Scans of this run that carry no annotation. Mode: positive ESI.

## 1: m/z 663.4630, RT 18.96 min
1) 495.238 0.14
2) 496.208 0.07
3) 549.228 0.04
4) 551.271 0.52
5) 552.308 0.21
6) 607.301 1.00
7) 607.760 0.05
8) 608.311 0.47
9) 615.624 0.05
10) 616.473 0.05
11) 617.044 0.04
12) 617.512 0.05
13) 647.254 0.09
14) 648.313 0.07

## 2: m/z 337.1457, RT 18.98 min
1) 143.041 0.32
2) 189.021 0.42
3) 205.054 1.00
4) 221.204 0.15
5) 222.058 0.11
6) 230.976 0.11
7) 237.012 0.13
8) 249.046 0.21
9) 267.018 0.68
10) 292.815 0.12
11) 293.797 0.26
12) 308.861 0.11
13) 310.818 0.14
14) 317.043 0.12

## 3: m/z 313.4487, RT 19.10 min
1) 109.103 1.00
2) 111.078 0.27
3) 125.078 0.18
4) 137.053 0.17
5) 221.116 0.34
6) 239.176 0.31
7) 244.304 0.16
8) 256.970 0.30
9) 257.213 0.92
10) 258.241 0.16
11) 276.187 0.28
12) 291.741 0.21
13) 296.241 0.15
14) 296.932 0.27

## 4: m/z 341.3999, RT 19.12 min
1) 109.106 0.49
2) 123.159 1.00
3) 125.060 0.33
4) 137.134 0.32
5) 151.077 0.64
6) 151.991 0.41
7) 159.195 0.38
8) 246.967 0.34
9) 267.153 0.32
10) 275.178 0.32
11) 285.112 0.85
12) 285.316 0.48
13) 286.248 0.60
14) 328.956 0.35

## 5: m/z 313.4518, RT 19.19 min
1) 109.147 0.88
2) 111.133 0.33
3) 123.101 1.00
4) 135.084 0.13
5) 136.821 0.30
6) 140.084 0.16
7) 151.190 0.16
8) 164.084 0.21
9) 187.053 0.24
10) 238.998 0.28
11) 254.034 0.20
12) 257.191 0.48
13) 292.897 0.17
14) 295.881 0.25

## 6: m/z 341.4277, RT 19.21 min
1) 107.132 0.17
2) 109.124 0.49
3) 123.159 0.82
4) 137.170 0.67
5) 181.154 0.14
6) 285.215 1.00
7) 286.328 0.14
8) 309.116 0.15
9) 311.117 0.15
10) 316.709 0.15
11) 323.240 0.13
12) 325.276 0.13
13) 338.991 0.13
14) 339.678 0.28

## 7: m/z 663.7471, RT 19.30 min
1) 495.218 0.22
2) 496.214 0.10
3) 497.219 0.02
4) 551.266 0.58
5) 551.756 0.02
6) 552.274 0.26
7) 553.250 0.04
8) 598.803 0.02
9) 606.842 0.02
10) 607.303 1.00
11) 607.714 0.05
12) 608.344 0.40
13) 609.244 0.06
14) 609.418 0.03

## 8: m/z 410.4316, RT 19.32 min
1) 162.059 0.28
2) 163.010 0.09
3) 185.014 0.10
4) 189.930 0.25
5) 190.134 0.09
6) 283.189 1.00
7) 284.138 0.13
8) 288.889 0.09
9) 298.148 0.09
10) 318.727 0.18
11) 381.334 0.10
12) 382.209 0.10
13) 391.293 0.13
14) 391.664 0.14

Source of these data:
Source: Fungi
Instrument: amaZon X
Preparation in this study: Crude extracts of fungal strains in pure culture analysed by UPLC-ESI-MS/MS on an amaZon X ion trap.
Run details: setting: root endosphere isolate; material: crude extract of pure fungal culture; method: UPLC-ESI-MS/MS, amaZon X
Title: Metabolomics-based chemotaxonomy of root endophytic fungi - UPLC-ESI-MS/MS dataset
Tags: Endophytes, Fungi
